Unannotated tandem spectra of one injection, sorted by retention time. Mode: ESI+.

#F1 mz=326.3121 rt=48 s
285.2785 100
303.2903 46
286.2809 19
267.2728 13
187.1683 7
287.2833 7
249.2644 6
145.1199 6
181.1587 6
268.2674 5
185.1543 5
167.1480 5
139.1095 5
285.1765 5
97.1006 4
112.1198 4
117.0894 4
123.1198 4
131.1082 4
138.1412 4
284.9616 4
324.3208 4
109.1031 4
137.1387 4
189.0022 4
125.0914 4
163.1443 4
215.1989 4
219.2125 4
265.2540 4
283.0618 4
103.0740 3
111.0780 3
150.0649 3
183.2116 3
213.9255 3

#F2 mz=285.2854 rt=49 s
265.2564 100
121.0997 93
125.0992 81
153.1266 77
101.0614 68
131.1059 57
139.1096 55
167.1422 53
173.1582 52
187.1692 52
103.0760 50
111.0787 50
177.1654 49
149.1297 42
233.2135 42
159.1405 41
247.2393 41
201.1867 33
219.2015 32
111.1153 28
135.1210 28
125.1346 27
154.1278 27
109.1029 26
163.1261 26
197.0761 26
200.1864 26
229.2206 26
98.1035 25
115.0758 25
199.1708 25
209.1082 25
245.2559 25
269.2424 25
113.0586 24
117.0907 24

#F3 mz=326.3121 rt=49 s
285.2790 100
303.2894 26
286.2829 23
267.2675 22
304.2961 7
229.2159 6
95.0836 6
117.0909 6
173.1543 5
219.2018 5
101.0597 5
265.2438 5
110.0995 5
137.1312 4
187.1659 4
223.2104 3
240.0683 3
283.2688 3
97.0998 3
103.0757 3
125.1304 3
285.3283 3
109.1019 3
213.1891 3
300.2578 3
247.2152 3
248.2541 3
268.2774 3
297.0864 3
139.1478 3
121.1011 3
123.0451 3
141.1622 3
151.0676 3
163.1443 3
166.1598 3

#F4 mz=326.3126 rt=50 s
285.2787 100
303.2890 27
267.2698 25
286.2806 21
304.2953 10
268.2739 7
109.1031 6
149.1350 5
215.2000 4
317.3094 4
287.2869 4
125.1322 4
113.1290 4
247.2431 3
249.2586 3
95.0854 3
153.1651 3
97.1010 3
123.1162 3
157.1214 3
201.1806 3
111.1182 3
167.1393 3
298.8676 3
145.1239 3
248.2494 3
153.1223 3
155.1869 3
151.1531 2
205.1785 2
265.2470 2
146.0779 2
196.1784 2
98.0661 2
141.1697 2
164.1387 2

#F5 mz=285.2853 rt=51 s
97.1014 100
103.0771 73
117.0913 69
145.1217 53
131.1054 50
167.1423 49
173.1577 49
201.1827 46
139.1108 44
141.1637 44
125.0935 42
247.2387 39
181.1560 38
95.0842 36
149.1317 35
187.1700 35
121.0969 33
215.1974 32
139.1478 32
283.2604 32
153.1283 29
210.1876 27
111.1155 27
177.1649 27
161.1341 26
163.1455 26
229.2184 26
243.2356 26
107.0855 25
159.1418 25
97.0704 24
101.0617 23
92.9755 22
140.9689 22
132.1125 21
243.9840 21

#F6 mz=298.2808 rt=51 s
257.2478 100
275.2580 23
258.2498 18
239.2370 12
240.2370 5
221.2284 4
237.2210 4
151.1457 3
131.1023 3
153.1279 3
103.0758 3
179.1793 3
219.2138 3
109.0993 3
191.1725 3
117.0885 2
159.1377 2
163.1493 2
259.2514 2
201.1809 2
187.1675 2

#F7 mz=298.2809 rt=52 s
257.2473 100
275.2585 26
258.2523 20
239.2364 17
240.2394 7
276.2628 6
103.0740 5
123.1155 5
109.1014 4
219.2100 4
137.1327 3
139.1484 3
95.0849 3
181.1603 3
221.2245 3
255.2254 2
215.2111 2
149.1311 2
159.1373 2

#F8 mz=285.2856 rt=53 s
103.0759 100
247.2411 97
117.0909 77
121.0994 71
111.0790 62
265.2520 57
135.1176 54
163.1479 54
153.1255 51
145.1258 49
109.1015 45
125.0957 45
159.1366 45
187.1674 45
173.1514 44
107.0842 41
213.1787 38
131.1059 36
177.1645 36
201.1834 36
216.2066 34
243.2310 32
248.2399 32
104.0820 30
195.1785 30
143.1006 29
165.1617 29
127.1065 28
181.1598 28
230.1880 28
275.2719 28
110.1245 26
115.9819 26
164.1565 26
188.1706 26
196.1867 26

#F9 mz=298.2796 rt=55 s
257.2475 100
275.2563 27
258.2505 23
239.2357 21
276.2609 9
117.0886 5
240.2413 5
123.1173 4
95.0840 3
109.1022 3
111.1173 3
187.1702 2
103.0731 2
201.1815 2
149.1341 2

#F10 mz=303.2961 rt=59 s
285.2788 100
286.2817 19
187.1671 13
219.1918 13
122.1052 9
95.0846 8
103.0693 8
149.0947 8
177.1298 8
135.1119 8
163.1468 8
191.1099 8
259.2497 8
288.2399 8
97.0979 7
199.1385 7
249.2607 7
256.0042 7
257.2464 7
265.2526 7
265.8894 7
229.2149 7
137.0601 6
215.2053 6

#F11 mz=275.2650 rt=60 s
257.2476 100
258.2524 14
157.1239 13
187.1707 12
103.0738 10
117.0917 10
173.1533 10
131.1114 10
104.0799 7
159.1164 6
167.1474 6
129.1034 6
139.1093 6
149.1529 6
228.2045 6
159.1401 6
164.1489 6
177.1483 6
177.9722 6
225.1393 6
259.2593 6
273.1682 6
97.1018 5
124.1126 5
183.0340 5
129.1328 5
191.1786 5
246.9214 5
145.1206 5
215.2043 5
237.2175 4

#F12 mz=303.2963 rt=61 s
285.2793 100
139.1089 12
215.1992 10
287.2808 9
104.0840 8
244.2232 8
263.9025 8
159.1390 7
284.2772 7
284.3275 7
171.1116 7
227.1634 7
259.2528 7
301.1197 6
117.0925 6
257.2495 6
268.2027 6
283.3260 6
286.2815 6
131.1059 6
142.9422 6
189.0404 6
219.1388 6
299.2939 6
265.2487 5
278.2767 4

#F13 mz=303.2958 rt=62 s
285.2789 100
286.2810 22
233.2106 7
259.2400 6
181.1586 6
281.9055 6
286.0331 6
201.1927 5
292.7093 5
261.9102 5
137.0613 5
147.1009 5
153.1297 5
156.1434 5
115.0331 5
145.1209 5
167.1402 5
209.1973 5
215.1983 5
267.0642 5
285.3274 5
177.1680 4
257.2389 4
113.0653 3

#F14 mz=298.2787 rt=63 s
257.2481 100
275.2585 33
258.2498 24
239.2372 21
276.2610 8
240.2378 5
123.1177 4
103.0741 4
109.1011 4
125.0948 3
187.1709 3
259.2574 3
153.1287 3
221.2245 3
95.0846 2
111.1166 2
289.2726 2
131.1062 2
117.0911 2
237.2203 2

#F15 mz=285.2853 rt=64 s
149.1317 100
187.1676 96
103.0748 81
139.1100 79
201.1889 79
215.1980 77
243.2310 70
125.0943 62
163.1475 62
167.1447 61
265.2533 58
205.1910 52
117.0907 51
153.1243 50
135.1158 50
121.0999 48
123.1157 46
97.1013 42
177.1645 41
159.1407 40
111.0806 39
167.1797 39
195.1752 39
191.1825 38
101.0579 37
181.1612 37
96.0857 35
131.1061 35
219.1968 35
109.1011 34
233.2102 34
111.1176 33
247.2422 32
95.0840 29
129.0956 29
229.2211 29

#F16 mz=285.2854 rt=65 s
125.0981 100
103.0759 92
153.1265 74
117.0902 54
139.1100 52
107.0846 43
201.1833 39
131.1074 38
143.1100 37
209.1923 37
123.1176 37
135.1171 37
247.2416 35
219.1953 35
167.1410 34
129.0904 33
136.1209 33
95.0841 25
97.1024 25
137.1326 25
173.1532 25
115.1120 24
149.1324 24
159.1408 24
109.0978 22
186.1566 22
215.2016 22
244.2295 22
121.1020 21
187.1699 21
177.1652 20
229.2177 20
183.2169 18
266.2494 18
163.1479 16
164.1501 16

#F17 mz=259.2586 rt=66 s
257.2478 100
103.0748 21
135.1158 18
139.1107 12
201.1814 12
117.0915 11
237.2211 11
131.1092 11
153.1259 10
101.0597 10
125.0945 9
145.1213 9
219.2124 8
107.0858 7
112.0798 7
95.0872 7
187.1745 6
214.1116 6
215.1989 6
160.1463 6
121.1036 6
150.1234 6
90.0655 5
192.1861 5
89.0590 5
109.1007 5
111.1157 5
97.0998 5
101.0956 5
104.0822 5
105.0681 4
125.1336 4
93.0675 4
115.1099 4
143.1063 4
202.1802 4

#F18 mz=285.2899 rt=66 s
103.0744 100
201.1864 71
117.0906 57
139.1120 49
187.1683 49
163.1479 42
191.1792 41
95.0870 41
125.0967 40
159.1377 39
111.0801 39
135.1175 38
265.2529 37
111.1157 35
97.0997 34
109.1011 33
173.1541 31
229.2169 30
177.1646 29
234.2113 29
283.2661 29
153.1271 29
247.2413 27
261.2392 27
243.2332 26
209.1910 25
181.1585 23
205.1846 22
174.1590 22
233.2093 22
131.1065 20
149.1311 20
121.0997 19
215.1982 19
107.0866 18
196.1720 17

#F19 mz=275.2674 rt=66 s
257.2475 100
258.2518 20
173.1519 15
117.0870 10
237.2210 8
125.0958 6
109.0983 5
111.0800 5
97.0998 5
201.1834 5
206.1944 5
96.0895 5
220.1937 5
119.0791 4
177.1641 4
103.0733 4
178.9044 4
131.1013 4
163.9782 4
185.1542 4
181.1532 4
217.1097 4
241.1538 4
258.2134 4
139.1139 4
163.1445 4
191.1778 4
159.1379 3
219.2035 3

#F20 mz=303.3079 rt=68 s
285.2793 100
286.2827 37
173.1540 15
260.2493 11
287.2870 10
110.1078 9
211.2063 9
282.2226 9
194.1091 8
127.0513 8
199.1721 8
224.2004 8
103.0736 7
202.1970 7
92.0613 7
187.1693 5

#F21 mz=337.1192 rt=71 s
257.2469 100
239.2370 64
98.9817 53
133.0869 49
221.2333 44
335.2306 44
95.0884 42
276.2688 42
300.8676 42

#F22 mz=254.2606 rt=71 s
139.1125 100
117.0901 98
111.0837 82
135.1164 75
145.1235 58
213.9340 57
131.1060 46
173.1492 46
237.2215 42
170.9659 40
163.0781 39
252.0525 37
181.1590 36
148.1226 34
195.1737 34
213.0682 34
236.9484 33
121.1033 31
144.0400 31
177.1642 31
219.2129 31
91.0549 30
217.1934 30
252.1630 30
123.1156 28
125.0979 28
143.1109 28
143.9326 28
149.1337 28
153.0877 28
168.9933 28
153.1267 27
103.0741 25
185.1538 24
187.1700 24
231.9303 22

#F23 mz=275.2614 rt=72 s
257.2489 100
275.2595 27
258.2482 18
173.1532 10
139.1129 9
219.2064 8
205.1821 7
187.1687 6
157.1188 6
182.1178 5
153.1690 5
201.1808 5
228.2344 5
135.1107 4
191.0631 4
232.1468 4
259.2624 4
117.0899 4
159.1339 4
210.2020 4
266.7491 4
101.0616 4
167.9121 4
171.1376 4
256.0518 4
103.0715 3
273.1698 3
125.0932 3
153.1211 3

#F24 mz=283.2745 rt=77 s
103.0757 100
135.1170 65
177.1638 58
243.2258 57
201.1843 55
187.1733 45
149.1334 44
173.1566 44
139.1137 42
167.1442 42
191.1790 42
107.0860 39
111.0807 37
115.0736 37
121.1027 37
125.0936 35
163.1483 35
263.2376 35
265.2472 35
181.1559 32
109.1016 29
215.2071 28
267.2700 28
131.1081 25
137.1297 23
223.2073 23
110.0598 22
126.0984 22
195.1718 22
223.0440 22
239.2310 22
93.0733 21
99.0807 21
123.1183 21
159.1366 21
179.1890 21

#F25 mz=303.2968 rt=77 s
285.2785 100
286.2803 24
163.1443 15
233.2082 15
188.1720 12
267.1324 10
269.1901 10
246.9858 10
97.1037 9
137.0554 9
199.1300 9
209.1857 9
229.2177 9
283.2456 9
101.0568 8
103.0711 8
113.0564 8
240.1359 8
265.2611 8
135.1176 8
157.1288 8
97.0684 8
187.1620 8
195.1049 8
230.9880 8
243.9094 8
95.0884 7
117.0888 7
131.1070 7
173.0546 7
177.1692 7
125.0934 6
287.2869 6
266.2540 5
167.1429 5

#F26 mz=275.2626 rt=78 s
257.2477 100
258.2512 23
117.0882 19
103.0732 16
159.1339 14
132.1117 9
203.0347 9
125.0957 8
135.1181 7
145.1206 7
177.1576 7
147.0768 7
163.1467 7
205.1753 7
255.2253 7
255.9804 7
129.0898 6
131.1044 6
258.3029 6
215.2026 6
153.1296 6
187.1697 5
173.1521 5

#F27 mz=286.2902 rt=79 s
153.1230 100
113.1303 63
135.1163 63
131.1046 58
201.1836 56
163.1467 53
284.2750 47
95.0850 42
97.0672 42
145.1208 42
187.1697 41
229.2132 41
247.2462 38
243.2308 37
284.2983 36
121.1033 35
233.2073 35
199.2085 32
200.1722 32
93.0675 31
149.1344 31
191.1637 31
200.2144 31
239.1079 31
159.1403 30
110.1057 28
111.1177 28
125.1024 28
177.1572 28
219.1887 28
109.1024 27
155.1425 27
196.1838 27
209.1762 27
283.2715 27
105.9318 26

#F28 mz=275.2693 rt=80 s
257.2468 100
258.2511 30
167.1426 10
103.0754 9
201.1831 9
139.1571 8
131.1058 6
202.1800 6
118.0961 6
112.0839 5
139.1139 5
91.0530 5
181.1603 5
182.0963 5
125.1291 5
129.0943 5
93.0722 4
145.1219 4
191.1565 4
256.0963 4
219.2147 4
117.0863 4
173.1523 4
237.2254 4
159.1327 3

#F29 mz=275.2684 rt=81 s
257.2480 100
258.2494 20
259.2527 12
145.1237 10
201.1833 10
214.9209 8
97.1056 8
107.0849 7
109.1045 7
208.9269 7
199.1692 6
202.0274 6
101.0592 6
103.0751 6
131.1058 6
149.1388 6
167.1118 6
215.1921 6
221.0500 6
111.1157 6
205.1194 6
233.0078 6
139.1078 6
157.1163 6
178.0039 6
219.1909 6
237.2251 6
257.9673 6
135.1164 5
137.1287 5
173.8768 5
187.1638 5
221.1180 5
240.2406 5
191.1702 5
111.0809 5

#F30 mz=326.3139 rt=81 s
285.2787 100
303.2872 33
286.2827 22
267.2666 18
304.2898 8
123.1167 6
268.2705 6
287.2840 6
201.1800 5
107.0849 4
125.0958 4
250.2614 4
137.1310 3
177.1640 3
249.2576 3
103.0755 3
265.2534 3
93.0675 3
223.2012 3
109.1039 2
140.1180 2
205.1792 2
205.1984 2
229.2145 2
247.2419 2
97.1037 2
160.1437 2
135.1147 2
149.1296 2
191.1818 2
113.1303 2
209.1917 2
283.2533 2
125.9868 2
139.1430 2
293.7236 2

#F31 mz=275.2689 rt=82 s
257.2477 100
258.2491 12
103.0728 10
95.0865 9
117.0883 9
131.1058 8
101.0603 7
259.2502 6
217.0950 5
273.1318 5
145.1291 5
179.1863 5
219.1887 5
221.1109 5
92.0556 4
167.1457 4
197.1234 4
227.0645 4
233.1293 4
107.0848 4
202.1970 4
237.2260 4
242.0252 4
249.0565 4
111.0423 4
167.1786 4
173.1536 4
187.1657 4
260.0761 4
139.1090 4
201.1804 4

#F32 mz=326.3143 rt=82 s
285.2785 100
286.2794 21
303.2893 20
267.2683 18
173.1514 5
113.1325 4
103.0762 4
123.1159 4
153.1299 4
317.3127 4
117.0894 3
95.0851 3
229.2162 3
268.2711 3
149.1310 3
205.1951 3
137.1336 3
97.0998 3
233.2104 3
304.2913 3
131.1035 3
181.1539 3
169.1961 2
247.2394 2
97.0653 2
125.1353 2
163.1498 2
249.2556 2

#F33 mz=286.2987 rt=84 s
187.1660 100
153.1286 82
103.0745 71
135.1142 64
181.1576 64
97.0642 55
191.1808 55
131.1077 54
229.2205 53
117.0905 49
123.1166 47
173.1526 47
265.2561 41
139.1524 38
230.2150 38
159.1385 37
192.9944 36
284.3073 36
137.1288 34
167.1362 34
178.1552 34
89.0578 33
111.1156 33
125.0976 33
185.1514 33
192.1765 33
99.1143 32
153.1689 32
229.9557 32
232.0377 32
101.0596 30
200.0428 30
209.2115 30
244.2339 30
149.1337 29
205.1756 29

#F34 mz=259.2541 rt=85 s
257.2481 100
117.0892 22
103.0747 19
149.1305 16
187.1703 16
201.1834 14
131.1051 14
135.1113 13
181.1585 12
101.0597 12
139.1153 12
121.1004 10
177.1638 10
95.0841 9
145.1218 9
259.2526 9
163.1441 9
205.1778 9
238.2233 8
173.1529 8
111.1173 7
159.1384 7
136.1248 7
89.0564 6
109.1009 6
123.1156 6
151.1432 6
220.2103 6
115.1098 6
240.2468 6
97.1018 6
153.1234 6
221.2215 6
111.0816 5
154.1301 5
164.1437 5

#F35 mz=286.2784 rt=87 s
286.2803 100
117.0902 47
215.1965 40
103.0759 36
163.1465 33
149.1318 32
247.2431 31
181.1618 29
178.1671 26
107.0870 24
121.0988 24
201.1870 24
167.1445 23
135.1166 21
229.2104 21
159.1368 19
173.1549 19
248.2602 18
165.1565 17
111.1133 16
121.1185 16
244.1392 16
97.1003 15
111.0826 15
153.1615 15
219.2152 15
139.1125 14
230.2120 14
101.0616 14
124.1214 14
160.0280 14
164.1475 14
97.0664 13
127.1499 13
131.1079 13
173.1173 13

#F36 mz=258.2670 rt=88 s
103.0770 100
215.1993 61
139.1095 60
145.1215 54
117.0914 52
125.0971 48
202.1885 47
121.1026 45
89.0605 41
182.1568 41
201.1811 39
101.0589 37
131.1074 37
177.1467 36
135.1182 35
159.1393 35
98.0660 33
107.0878 33
111.0834 33
197.1151 32
164.1521 31
256.2601 29
177.1644 27
145.1059 26
205.1832 26
109.1038 25
153.1253 25
157.1537 24
173.1541 24
191.1587 24
98.1015 23
149.1245 23
167.1426 23
97.1010 22
115.0797 22
143.1062 22

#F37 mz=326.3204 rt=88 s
285.2792 100
303.2885 29
286.2812 21
267.2666 15
249.2547 7
285.3174 7
268.2676 7
123.1175 6
137.1298 6
304.2939 5
103.0752 5
265.2481 4
111.0768 4
95.0853 4
139.1163 4
187.1659 4
109.1015 3
151.1457 3
105.0700 3
252.2483 3
97.0986 3
121.0856 3
247.2387 3
112.1218 3
181.1519 3
115.0697 3
228.7783 3
127.1450 2
215.2007 2
287.2808 2
117.0914 2
149.1263 2
243.2379 2
153.1308 2
201.1882 2
101.0596 2

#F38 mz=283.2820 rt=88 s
117.0915 100
187.1688 78
107.0856 72
178.1695 68
139.1108 66
265.1408 65
195.1770 58
181.1621 57
125.0938 54
159.1400 54
265.2480 52
103.0719 51
247.2464 51
121.1026 46
137.1363 46
201.1874 46
131.1071 45
229.2144 45
163.1459 43
101.0916 40
115.0754 40
140.1180 40
164.1555 40
141.1649 38
243.2368 38
97.1019 37
111.0806 37
149.1358 37
153.1282 35
97.0625 34
191.1720 34
165.1692 32
219.1917 32
267.2038 32
177.1561 31
179.1779 31

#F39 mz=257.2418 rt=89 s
103.0747 100
117.0917 59
215.1993 33
187.1714 32
159.1374 29
125.0963 27
201.1878 27
173.1540 25
153.1288 24
95.0853 23
205.1776 23
219.2081 22
97.1016 22
121.1009 20
139.1118 20
137.1350 18
167.1457 16
237.2220 16
115.0750 16
131.1051 16
177.1640 16
195.1763 16
123.1153 14
213.9204 14
177.1437 13
188.1638 13
192.1681 13
149.1324 13
163.1475 13
145.1260 11
255.1649 11
174.1630 11
165.1659 10
202.1897 10
231.9407 10
110.1036 10

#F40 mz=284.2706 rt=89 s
265.2527 100
129.0910 44
135.1170 44
267.2623 29
243.2346 28
167.1418 27
200.1724 27
201.1764 25
117.0916 24
199.2041 24
209.1938 23
125.0950 22
199.1680 22
266.2584 21
177.1602 20
103.0759 19
202.1885 19
121.1003 18
127.1185 17
129.1236 17
108.0892 17
238.7760 17
113.0648 16
145.1231 16
153.1261 16
170.1635 16
177.1111 16
178.1684 16
215.1994 16
227.1902 16
97.0978 15
97.1134 15
125.1335 15
157.1155 15
163.1501 15
241.2133 15

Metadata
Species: Homo sapiens
Mass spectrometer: maXis
Sample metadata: material: skin swab
Project: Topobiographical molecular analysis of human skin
